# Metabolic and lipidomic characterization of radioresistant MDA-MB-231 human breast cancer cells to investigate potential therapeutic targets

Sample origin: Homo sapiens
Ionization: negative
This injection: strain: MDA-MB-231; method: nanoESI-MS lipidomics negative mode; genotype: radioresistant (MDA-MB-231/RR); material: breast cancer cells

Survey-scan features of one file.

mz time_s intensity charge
722.6 64 3.4e3 -
832.1 64 3.4e3 -
577.3 64 3.4e3 -
605.1 64 3.2e3 -
883.6 64 3.0e3 -
887.6 64 6.1e3 -
578.2 64 5.4e3 -
588.0 64 5.2e3 -
569.3 64 3.0e3 -
659.1 64 2.9e3 -
751.5 64 2.7e3 -
1058.2 64 2.7e3 -
608.6 64 6.9e3 -
863.6 64 4.8e3 -
758.9 64 4.1e3 -
810.6 64 3.7e3 -
1086.4 64 3.1e3 -
1067.7 65 4.2e3 -
1040.2 65 3.8e3 -
834.7 65 3.3e3 -
631.8 65 3.2e3 -
718.3 65 3.2e3 -
1096.7 65 3.1e3 -
510.1 65 3.1e3 -
1037.6 65 3.0e3 -
838.6 65 2.7e3 -
886.6 65 6.5e3 -
559.5 65 6.0e3 -
761.3 65 6.0e3 -
758.2 65 4.9e3 -
632.9 65 4.5e3 -
551.1 65 4.5e3 -
1065.3 65 4.0e3 -
831.5 65 3.9e3 -
832.5 65 3.3e3 -
746.7 65 3.0e3 -
598.4 65 2.7e3 -
624.1 65 2.7e3 -
1014.3 65 2.7e3 -
818.7 65 5.0e3 -
783.9 65 4.3e3 -
592.5 65 3.3e3 -
773.7 65 3.2e3 -
1012.5 65 3.0e3 -
865.5 65 3.0e3 -
751.6 65 3.0e3 -
596.4 65 6.9e3 -
808.8 65 6.2e3 -
749.5 65 4.0e3 -
568.4 65 4.0e3 -
774.5 65 3.7e3 -
589.3 65 3.7e3 -
783.6 65 3.7e3 -
1085.1 65 2.7e3 -
790.4 65 6.1e3 1
626.2 65 4.4e3 -
618.1 65 3.6e3 -
648.1 65 3.5e3 -
750.7 65 3.5e3 -
1042.5 65 3.3e3 -
1088.3 65 3.1e3 -
784.1 65 5.2e3 -
511.2 65 4.2e3 1
776.5 65 4.0e3 1
579.3 65 3.8e3 -
1040.3 65 3.7e3 -
775.8 65 2.9e3 -
619.1 65 2.7e3 -
593.5 65 4.7e3 -
538.4 65 4.3e3 -
566.7 65 3.9e3 -
1063.6 65 3.7e3 -
888.6 65 3.6e3 -
1062.3 65 3.6e3 -
536.5 65 6.8e3 -
592.2 65 4.5e3 -
510.7 65 3.0e3 -
1039.4 65 3.0e3 -
883.6 65 2.7e3 -
568.2 66 5.8e3 -
833.5 66 4.7e3 -
557.4 66 3.5e3 -
552.2 66 3.2e3 -
581.8 66 3.2e3 -
510.2 66 3.1e3 -
1058.7 66 2.8e3 -
778.6 66 2.7e3 -
614.0 66 4.8e3 -
1041.5 66 3.5e3 -
561.5 66 6.9e3 -
719.6 66 5.4e3 1
534.2 66 4.0e3 -
819.5 66 4.0e3 -
1060.6 66 3.0e3 -
549.1 66 3.0e3 -
1086.3 66 2.8e3 1
656.1 66 2.8e3 -
1014.6 66 2.7e3 -
583.7 66 4.9e3 -
576.6 66 2.9e3 -
